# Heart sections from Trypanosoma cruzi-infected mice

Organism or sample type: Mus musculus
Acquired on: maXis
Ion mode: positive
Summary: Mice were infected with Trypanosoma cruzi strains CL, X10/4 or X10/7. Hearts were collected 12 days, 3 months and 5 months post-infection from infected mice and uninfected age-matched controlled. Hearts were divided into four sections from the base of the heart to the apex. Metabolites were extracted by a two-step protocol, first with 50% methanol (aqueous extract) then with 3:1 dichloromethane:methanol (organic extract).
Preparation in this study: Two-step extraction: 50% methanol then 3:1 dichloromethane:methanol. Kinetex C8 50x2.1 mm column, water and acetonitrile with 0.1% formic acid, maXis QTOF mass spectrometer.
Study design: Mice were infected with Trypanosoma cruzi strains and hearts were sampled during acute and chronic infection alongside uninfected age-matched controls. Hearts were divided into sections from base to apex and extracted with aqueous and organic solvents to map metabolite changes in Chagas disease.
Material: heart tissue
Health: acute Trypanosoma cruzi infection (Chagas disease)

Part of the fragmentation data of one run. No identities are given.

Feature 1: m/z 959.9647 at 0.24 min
HIGH | 959.9688
MID | 165.9926, 169.9937, 191.0842, 251.0369, 272.9412, 328.0148, 359.9533, 408.9179, 713.7582
LOW | 122.9271, 219.0901, 297.9352, 332.8445, 346.8817, 369.9296, 376.9148, 407.8671, 484.8390, 521.8652, 628.1707, 637.8244, 689.6951, 753.7254, 827.5849, 901.6862

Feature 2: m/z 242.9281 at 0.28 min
HIGH | 84.0848, 241.1583
MID | 81.0403, 104.1108, 113.0367, 114.0666, 123.0202, 123.1072, 124.0770, 145.1051, 146.0820, 162.9973, 196.0885, 213.1581, 219.9904, 241.1136
LOW | 98.0984, 98.9802

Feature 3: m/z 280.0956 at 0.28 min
HIGH | 86.1034, 104.1122, 221.0182, 280.0940
MID | 83.0862, 90.0600, 101.0291, 110.0763, 118.0225, 133.1066, 135.0249, 154.0608, 163.1271, 164.9341, 168.0067, 176.0432, 199.9895, 222.0236, 238.9796, 261.0593, 278.0656

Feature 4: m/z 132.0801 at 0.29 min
HIGH | 90.0583, 132.0801
MID | 87.0587, 87.0828
LOW | 114.0698

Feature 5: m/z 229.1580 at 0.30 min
HIGH | 142.0894, 229.1583
MID | 96.0841
LOW | 114.0571, 114.0921, 116.0745, 124.0807, 143.0946, 169.9906, 170.0871, 184.0133

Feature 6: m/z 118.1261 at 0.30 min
HIGH | 100.1159, 118.1262
MID | 105.0058
LOW | 88.0827, 101.1210, 102.0916

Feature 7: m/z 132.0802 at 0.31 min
HIGH | 90.0585, 132.0801
MID | 87.0588, 87.0829, 114.0689
LOW | 86.0734

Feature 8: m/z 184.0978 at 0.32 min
HIGH | 82.9844, 84.0834, 84.9622, 86.0989, 88.0312, 91.0595, 95.0506, 116.9946, 122.0855, 123.0633, 123.1163, 124.0249, 126.0062, 139.0372, 141.0070, 144.9854, 152.0819, 154.9438, 156.9820, 157.0260, 164.9753, 166.0018, 173.0090, 174.9890, 181.9963, 184.0945
MID | 80.0544, 116.0238, 118.0384, 126.9734, 132.0357, 137.0627, 163.0003, 165.9910, 172.9570, 176.9864

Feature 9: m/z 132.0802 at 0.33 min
HIGH | 90.0583, 132.0804
MID | 86.1004, 87.0587, 87.0825, 114.0696
LOW | 115.0544

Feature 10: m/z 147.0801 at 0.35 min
HIGH | 84.0481
MID | 84.0843, 130.0528
LOW | 85.0328

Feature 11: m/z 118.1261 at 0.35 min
HIGH | 100.1159, 118.1261
MID | 76.9300, 76.9661, 86.9965, 87.9951, 94.9771, 101.8681, 105.0080
LOW | 106.8810

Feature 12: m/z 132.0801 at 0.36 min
HIGH | 90.0583, 132.0806
MID | 86.0993, 87.0593, 87.0824
LOW | 114.0683

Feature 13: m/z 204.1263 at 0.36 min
HIGH | 85.0322, 204.1264
MID | 174.9878
LOW | 84.0857, 100.0288, 145.0523, 156.9767

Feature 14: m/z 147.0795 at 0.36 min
HIGH | 84.0477
MID | 84.0838, 102.0591, 130.0521
LOW | 100.0250, 130.0251

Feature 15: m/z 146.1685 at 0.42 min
HIGH | 84.0469, 84.0838, 112.1156
MID | 86.9953, 91.9452, 123.0220, 129.1410, 130.0496, 131.0176, 146.1661

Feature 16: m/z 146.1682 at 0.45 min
HIGH | 84.0842, 112.1162, 146.1666
MID | 75.0981, 85.0853, 102.0630, 110.0107, 118.0355, 119.0531, 119.1170, 128.0193, 128.9491, 129.1451

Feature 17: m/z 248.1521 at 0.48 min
HIGH | 85.0316, 248.1492
MID | 84.9614, 91.9570, 98.0607, 106.0305, 106.0685, 115.9557, 122.0637, 123.0586, 134.0626, 135.0460, 136.0615, 137.0450, 144.1057, 154.9090, 154.9430, 171.0376, 172.9553, 178.0065, 183.9158, 201.1290, 207.0136, 210.9196, 218.0059
LOW | 215.9604

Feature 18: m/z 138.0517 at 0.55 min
HIGH | 94.0428, 110.0385, 119.0391, 138.0497
MID | 82.0416, 92.9020, 94.0106, 100.0121, 111.0411, 118.9233, 120.0400
LOW | 120.0203, 120.9781

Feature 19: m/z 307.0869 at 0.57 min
HIGH | 84.0472, 130.0520, 131.0505, 185.0392
MID | 76.0230, 80.0538, 86.0985, 93.0744, 100.0613, 131.9966, 132.9581, 133.0042, 139.0053, 142.0341, 144.0153, 151.0421, 153.0697, 158.9221, 161.9987, 162.0340, 167.0224, 172.8770, 176.0650, 176.9758, 186.1389, 187.0616, 189.0840, 200.0630, 205.1006, 224.0282, 231.0387, 237.0185, 245.0578, 265.0348, 302.9711, 305.1579

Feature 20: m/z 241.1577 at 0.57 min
HIGH | 241.1562
MID | 84.0839, 85.0990, 112.0481, 114.0603, 121.0590, 122.1060, 123.0451, 128.1100, 129.1135, 144.1044, 156.0359, 168.1067, 179.9463, 187.0117, 206.9347, 212.9819, 222.0809
LOW | 137.0842

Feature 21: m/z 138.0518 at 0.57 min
HIGH | 94.0415, 110.0368, 119.0402
MID | 77.0412, 82.0427, 91.0594, 92.0273, 92.0615, 95.0457, 111.0276, 111.0372, 111.8439, 119.0158, 135.0328, 138.0532

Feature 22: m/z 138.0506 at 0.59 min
HIGH | 110.0379, 119.0363
MID | 81.0345, 82.0443, 94.0429, 95.0900, 111.0406, 120.0432, 121.0267, 138.0499
LOW | 98.0875

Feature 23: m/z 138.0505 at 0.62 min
HIGH | 82.0441, 94.0449, 110.0390, 111.0421, 119.0388, 138.0515
MID | 91.0080, 109.0551, 120.0419

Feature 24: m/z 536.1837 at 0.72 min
HIGH | 136.0645, 137.0482
MID | 138.0502, 268.1075

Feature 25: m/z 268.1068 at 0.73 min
HIGH | 136.0650, 137.0490
MID | 119.0383
LOW | 94.0438, 268.1078

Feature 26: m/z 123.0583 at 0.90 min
HIGH | 80.0525, 96.0488, 123.0590
MID | 78.0393
LOW | 81.0548, 95.0647, 97.0500

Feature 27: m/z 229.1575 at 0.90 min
HIGH | 142.0865, 229.1566
MID | 79.0576, 113.9646, 114.0969, 116.0712, 118.9398, 120.9862, 124.9924, 125.1012, 129.9941, 135.9411, 143.0925, 152.9854, 184.0780, 184.1067, 186.9948, 190.9660, 207.0162, 207.0562, 219.0510

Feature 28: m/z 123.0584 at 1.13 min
HIGH | 80.0528, 123.0592
MID | 96.0464
LOW | 81.0557

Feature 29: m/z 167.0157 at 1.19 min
HIGH | 84.9634, 120.0846
MID | 78.0479, 93.0720, 97.0694, 102.9707, 103.0568, 116.9663, 120.9823, 121.0349, 121.0889, 138.9928, 148.0800

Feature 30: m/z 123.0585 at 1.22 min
HIGH | 80.0525, 123.0586
MID | 78.0372, 96.0437
LOW | 91.0560

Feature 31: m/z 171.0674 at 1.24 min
HIGH | 84.9619
MID | 84.0803, 102.9725, 120.9844, 128.0739, 134.9491, 138.9914, 149.0325, 150.9790
LOW | 145.0008

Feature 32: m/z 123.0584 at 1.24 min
HIGH | 80.0538, 123.0589
MID | 78.0376, 80.9971, 96.0494, 107.0355
LOW | 81.0570

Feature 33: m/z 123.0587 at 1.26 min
HIGH | 80.0529, 96.0485, 123.0573
MID | 78.0352

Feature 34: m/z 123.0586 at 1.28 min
HIGH | 80.0533, 123.0582
MID | 96.0489
LOW | 80.0894, 95.0659, 106.0306, 107.0727

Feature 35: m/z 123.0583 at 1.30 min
HIGH | 80.0529, 123.0585
MID | 81.0536, 96.0458
LOW | 97.0509, 106.0327

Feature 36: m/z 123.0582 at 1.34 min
HIGH | 80.0531, 123.0580
MID | 78.0360, 96.0442

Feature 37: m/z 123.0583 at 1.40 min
HIGH | 80.0531, 123.0580
MID | 78.0378, 96.0476

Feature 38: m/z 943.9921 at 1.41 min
HIGH | 943.9979
MID | 313.9537, 375.9347, 378.9045, 380.8686, 434.3343, 508.7696, 512.7664, 535.2087, 556.8870, 657.9554, 723.8698, 775.9355, 817.2437, 878.5052, 913.6859, 923.5702
LOW | 519.4498

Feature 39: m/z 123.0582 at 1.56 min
HIGH | 80.0531, 123.0590
MID | 78.0378, 96.0474

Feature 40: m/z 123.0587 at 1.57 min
HIGH | 80.0528, 96.0483, 123.0580
MID | 106.0326
LOW | 81.0521
